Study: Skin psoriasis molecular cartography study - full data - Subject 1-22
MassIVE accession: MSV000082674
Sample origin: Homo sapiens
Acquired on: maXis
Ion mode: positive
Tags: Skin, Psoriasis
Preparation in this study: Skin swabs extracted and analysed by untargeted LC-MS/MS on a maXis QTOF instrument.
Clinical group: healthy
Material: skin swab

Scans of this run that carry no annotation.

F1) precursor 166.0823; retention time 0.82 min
strong (>30%): 166.0863 120.0824
medium (5-30%): 162.0016 149.0684 125.9875 124.0878 121.0888 84.9625

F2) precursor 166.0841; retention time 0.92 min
strong (>30%): 166.0854 120.0810
medium (5-30%): 149.0556 124.0894 121.0848
weak (<5%): 143.9995 121.0075 120.0571 94.0680 83.0179

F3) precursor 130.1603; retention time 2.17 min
strong (>30%): 130.1593
medium (5-30%): 130.1407 130.1241 130.0484 130.0252 129.0598

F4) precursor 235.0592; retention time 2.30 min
strong (>30%): 235.0578
medium (5-30%): 217.1050 207.9884 207.0582 190.1525 86.0932
weak (<5%): 114.8491

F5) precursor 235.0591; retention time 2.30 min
strong (>30%): 235.0565
medium (5-30%): 216.0386 208.0134
weak (<5%): 233.1857

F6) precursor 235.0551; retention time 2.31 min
strong (>30%): 235.0561 219.1310
medium (5-30%): 86.0953
weak (<5%): 87.1223

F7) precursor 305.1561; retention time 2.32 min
strong (>30%): 305.1602
medium (5-30%): 137.0585
weak (<5%): 236.9543 236.0631 194.9401 191.0703 188.0639 133.9765 121.0267

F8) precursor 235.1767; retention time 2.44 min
strong (>30%): 235.1797
medium (5-30%): 217.1110 193.0843 125.0354 109.1031 99.9915 86.0975

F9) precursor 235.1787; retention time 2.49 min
strong (>30%): 235.1825
medium (5-30%): 192.0312 125.0308 86.0956
weak (<5%): 190.0619 157.0848

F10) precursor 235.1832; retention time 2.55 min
strong (>30%): 235.1810
medium (5-30%): 183.1315 86.0990
weak (<5%): 229.9872 217.1026 192.9484

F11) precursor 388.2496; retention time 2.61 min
strong (>30%): 371.2286 207.1397 177.1097
medium (5-30%): 373.2335 372.2328 345.1229 340.9874 329.1159 286.9461 275.9555 245.1491 243.0374 226.8958 221.1460 208.1456 189.1256 181.0812 165.1330 161.1308 133.0860 113.0610 95.0887

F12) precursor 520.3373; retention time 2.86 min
strong (>30%): 520.3298 503.3048
medium (5-30%): 518.1658 505.3110 504.3043 467.2277 451.9180 422.0971 363.0339 350.9781 349.0592 345.1999 311.0502 309.1901 275.1155 257.0629 247.0556 239.1668 221.1308 201.0920 177.1152
weak (<5%): 474.1325

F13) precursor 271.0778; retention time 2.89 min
strong (>30%): 271.0764
medium (5-30%): 241.1420 207.0068 191.0417 122.0675

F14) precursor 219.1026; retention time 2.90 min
strong (>30%): 201.0865 191.0641 188.0787 176.1174 175.0767 170.0760 159.0784 157.0660
medium (5-30%): 165.0912

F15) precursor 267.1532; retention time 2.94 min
strong (>30%): 267.1541
medium (5-30%): 265.1409 265.1056 249.1040 229.0439 219.0547 209.0804 205.0493 136.0522

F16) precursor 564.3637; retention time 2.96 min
strong (>30%): 564.3575
medium (5-30%): 549.3428 548.3378 547.3312 505.1065 265.1736 133.0861 131.0679 89.0648
weak (<5%): 547.2670 546.9099 530.3390 522.0423 505.3005 468.9587 465.0781 445.1396 424.4674 397.2276 352.1591 331.1287 241.9112

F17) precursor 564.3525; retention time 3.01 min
strong (>30%): 564.3581 548.3361 547.3375
medium (5-30%): 550.3517 518.8281 517.1727 505.1213 418.2199 415.1632 397.2317 327.2007 291.0402 283.1818 237.0124 221.1458 177.1082 133.0860
weak (<5%): 483.1532 307.1560 297.2282 209.0779 175.1047

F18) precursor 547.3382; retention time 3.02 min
strong (>30%): 547.3344 177.1060 133.0870
medium (5-30%): 529.3123 441.2660 397.2511 333.1722 331.2010 239.1500 237.1358 225.0827 211.0918 205.1457 203.0590 181.0428 117.0910 115.9595
weak (<5%): 530.2255 503.3073 283.9309 175.0916 89.0671

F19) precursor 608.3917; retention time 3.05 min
strong (>30%): 592.3444 591.3506 151.0418 133.0815
medium (5-30%): 605.2430 588.3385 484.1549 399.1411 366.1878 353.2226 341.2455 338.8427 336.2224 318.0845 260.0308 242.0826 229.9291 221.1324 219.1315 218.8669 179.0049 177.1180

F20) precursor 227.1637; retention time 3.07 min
strong (>30%): 207.9840 127.1147 125.0324 108.0896

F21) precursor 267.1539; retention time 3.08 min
strong (>30%): 249.1113 215.1368 207.1000 191.1102 166.0616 157.0646
medium (5-30%): 221.1190 145.0978 125.0932

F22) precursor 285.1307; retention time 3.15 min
strong (>30%): 285.1278
medium (5-30%): 274.0684 267.1681 246.0839 225.0651 223.1042 149.0892 115.0707 113.1307 111.0823
weak (<5%): 228.7654 183.0571

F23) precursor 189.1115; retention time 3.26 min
strong (>30%): 189.1084
medium (5-30%): 171.1004 145.0855 126.1053 125.0889 107.0871 84.0865
weak (<5%): 173.8286

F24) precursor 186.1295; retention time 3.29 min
strong (>30%): 186.1308 163.1140
medium (5-30%): 181.1279 169.1470 165.1176 164.1174 159.9734 127.0969 116.0064 107.0536
weak (<5%): 75.0260

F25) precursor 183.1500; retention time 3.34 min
strong (>30%): 159.9700 156.1384 143.9933 131.9722
medium (5-30%): 177.9691 161.1080 118.9511 85.0642

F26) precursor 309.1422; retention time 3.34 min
strong (>30%): 309.1464 292.1331 291.1307
medium (5-30%): 307.1457 252.1470 247.1372 217.9811 209.0715 121.0359 99.0851
weak (<5%): 304.9097 255.1457

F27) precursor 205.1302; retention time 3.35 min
strong (>30%): 205.1309
medium (5-30%): 178.1180

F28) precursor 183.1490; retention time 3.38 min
strong (>30%): 183.1529 156.1366
medium (5-30%): 160.9671 113.9622
weak (<5%): 156.1648

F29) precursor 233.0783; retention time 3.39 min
strong (>30%): 233.0789
medium (5-30%): 216.1329

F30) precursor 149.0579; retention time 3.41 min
strong (>30%): 149.0577
medium (5-30%): 105.0387 87.0466

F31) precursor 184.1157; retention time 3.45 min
strong (>30%): 184.1128 179.1049 161.0977
medium (5-30%): 165.0894 163.1060 159.9673 156.1384 144.0839 143.0840 125.0750 124.0872 113.0688 95.0132

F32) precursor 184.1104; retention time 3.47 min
strong (>30%): 179.1133 162.0989 161.9804 161.1048 132.9834 131.9746 113.9671

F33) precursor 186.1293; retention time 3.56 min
strong (>30%): 186.1303 181.1232 164.1172 163.1142
medium (5-30%): 182.1279 169.9741 168.1166 145.1017 145.0845 135.0854 134.9553 127.0899 121.0681 116.0755

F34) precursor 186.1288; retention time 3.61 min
strong (>30%): 186.1270 181.1214 163.1169 127.0928 93.0366
medium (5-30%): 182.1246 180.1097 170.1287 164.1193 145.1084 141.9907 117.9721

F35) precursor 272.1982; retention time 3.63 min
strong (>30%): 272.2006
medium (5-30%): 250.0145 239.1260 215.1433 213.1158 212.9931 193.1370 171.0776 169.0817
weak (<5%): 255.1212 225.1124

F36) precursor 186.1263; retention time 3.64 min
strong (>30%): 186.1293 163.1160
medium (5-30%): 182.1230 181.1221 169.0897 164.1186 157.0971 145.1032 127.0916 77.0060 75.0246
weak (<5%): 181.9470 85.0965

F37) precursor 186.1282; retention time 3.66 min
strong (>30%): 186.1304 163.1153
medium (5-30%): 181.1207 164.1164 145.0996 139.1097 127.0904 99.0599 97.0121 95.0142
weak (<5%): 79.0193

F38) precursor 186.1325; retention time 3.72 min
strong (>30%): 186.1322 181.1249 163.1129
medium (5-30%): 182.1279 164.1187 163.1933 145.1031 139.0731 127.0903 93.0354
weak (<5%): 167.1083 82.9460

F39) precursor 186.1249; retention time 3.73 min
strong (>30%): 163.1148
medium (5-30%): 181.1218 177.0205 164.1158 147.1019 145.1051 143.9747 127.0973 99.0615

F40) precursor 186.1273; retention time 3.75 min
strong (>30%): 186.1306 163.1129
medium (5-30%): 181.1240 164.1107 127.0885 125.0382 107.0555
weak (<5%): 181.9480 162.9487 145.1034

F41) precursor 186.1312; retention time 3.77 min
strong (>30%): 186.1294 181.1214 163.1138
medium (5-30%): 145.1012 135.0456 128.0736 127.0926 121.0707 102.0580

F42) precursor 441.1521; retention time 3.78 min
strong (>30%): 441.1582
medium (5-30%): 439.2092 407.2762 396.1222 381.1498 377.2505 374.0216 352.9349 298.9389 261.0437 245.1202 169.1241 165.0160 153.0918 153.0243
weak (<5%): 341.2305

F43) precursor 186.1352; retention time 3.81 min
strong (>30%): 181.1254 163.1158
medium (5-30%): 176.1037 169.1212 145.1066 127.0945 93.0385
weak (<5%): 127.0755 89.0390

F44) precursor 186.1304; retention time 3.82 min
strong (>30%): 186.1307 163.1150
medium (5-30%): 182.1213 181.1248 164.1172 146.1034 145.0992 127.0943 95.0185
weak (<5%): 183.1100 161.9631 142.9674 121.0688 101.9614 93.0337

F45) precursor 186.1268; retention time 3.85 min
strong (>30%): 186.1304 163.1127
medium (5-30%): 181.1219 173.0450 165.1158 164.1182 163.2033 145.1034 127.0950 107.0534 77.0090
weak (<5%): 146.1071 100.0564

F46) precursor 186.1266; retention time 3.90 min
strong (>30%): 186.1305 181.1264 164.1144 163.1141
medium (5-30%): 145.1028 127.0907 99.0634 91.0535
weak (<5%): 182.1310 181.9478 163.9356 95.0149 93.0392

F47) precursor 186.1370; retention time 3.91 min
strong (>30%): 181.1247 163.1134
medium (5-30%): 145.1053 144.0909 127.0977
weak (<5%): 177.0246 164.1134 95.0166

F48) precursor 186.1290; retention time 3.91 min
strong (>30%): 186.1281 181.1252 163.1123
medium (5-30%): 167.0989 164.1197 145.1065 127.0957 93.0331
weak (<5%): 182.1315 181.9522 177.0126 145.9241 107.0534

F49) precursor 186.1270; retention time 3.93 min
strong (>30%): 186.1308 181.1252 163.1139
medium (5-30%): 164.1128 145.1022
weak (<5%): 182.1220 181.0088 169.1210 167.1038 165.1140 164.9707 139.0771 127.0912 125.9859 115.0515 112.1176

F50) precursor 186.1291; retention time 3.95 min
strong (>30%): 186.1299 163.1146
medium (5-30%): 181.1251 164.1113 161.1000 145.1017 144.9998 127.0928 118.0703 99.0629
weak (<5%): 183.1247 181.1933 176.8191 139.0543 103.0577

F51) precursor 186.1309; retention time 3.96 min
strong (>30%): 186.1302 181.1251 163.1140
medium (5-30%): 164.1126 163.1506 145.1041 128.0974 127.0896 95.0154
weak (<5%): 183.0232 159.9971

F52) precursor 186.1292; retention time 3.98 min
strong (>30%): 186.1314 163.1145
medium (5-30%): 181.1245 177.0143 164.1197 164.0938 145.1035 127.0918 125.0625 89.0440
weak (<5%): 182.1182 181.0936 166.1169 146.0995

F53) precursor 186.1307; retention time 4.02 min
strong (>30%): 186.1288 163.1148 127.0942
medium (5-30%): 181.9541 181.1281 164.1233 162.9970 145.1021 136.0818 125.0557 99.9687 99.0626 95.0179 77.0043

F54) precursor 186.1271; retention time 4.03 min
strong (>30%): 186.1290 181.1212 163.1132
medium (5-30%): 182.1250 167.1066 165.1197 164.1074 127.0927 124.0845 117.9757 117.0739 117.0519 99.0666 75.0262

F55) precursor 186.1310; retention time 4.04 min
strong (>30%): 186.1297 163.1154
medium (5-30%): 182.1380 181.1200 165.1080 164.1197 127.0948 111.0449
weak (<5%): 182.0157 145.0994 128.1010

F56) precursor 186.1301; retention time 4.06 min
strong (>30%): 186.1315 181.1263 163.1146
medium (5-30%): 182.1251 173.1116 164.1179 145.1037 127.0928
weak (<5%): 181.0973 165.1180 164.0321 125.0978 119.0429 110.1053 107.0517 75.0231

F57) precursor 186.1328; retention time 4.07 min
strong (>30%): 181.1256 163.1143 145.1012
medium (5-30%): 181.1535 164.1167 146.1040 127.0938 99.0578
weak (<5%): 181.9524 181.0514 180.8539 177.1261 168.1477 159.0107 145.9604 144.8203 126.0508 107.0520 95.0116 90.0385 79.0221

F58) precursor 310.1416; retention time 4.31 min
strong (>30%): 310.1381
medium (5-30%): 199.1717 187.1276 163.1121 148.1105
weak (<5%): 177.0901

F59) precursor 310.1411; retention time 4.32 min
strong (>30%): 310.1379
medium (5-30%): 308.1980 221.1191 202.0967 167.0748 167.0484 148.1127 101.0578
weak (<5%): 293.1736 258.0661

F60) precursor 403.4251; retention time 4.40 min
strong (>30%): 202.2170
medium (5-30%): 301.0997 204.2114 203.2199
weak (<5%): 398.1522 397.2338 369.1958 367.1969 365.0893 353.0960 343.0055 181.0953 165.0963 107.0877

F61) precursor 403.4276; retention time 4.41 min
strong (>30%): 202.2167
medium (5-30%): 403.4216 349.9703 307.0145 245.9554 213.1173 203.2181 203.0235 185.2115 167.1062 159.8969
weak (<5%): 359.0637 301.1447 236.0819 151.0405

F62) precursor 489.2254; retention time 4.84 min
strong (>30%): 249.1126 105.0690
medium (5-30%): 489.2248 369.1692 229.0846 119.0478 106.0728
weak (<5%): 409.1566 387.1797 383.1468 370.1759 293.1034 263.0931 203.1069 163.0720 129.0511 103.0510 100.1132

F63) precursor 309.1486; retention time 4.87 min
strong (>30%): 309.1448
medium (5-30%): 307.1949 294.1985 290.1832 289.1768 268.1013 263.8765 251.0995 249.0852 248.0494 235.0746 223.1076 211.0685 207.0807 185.0955 162.0652 161.0616 155.1369 139.0754
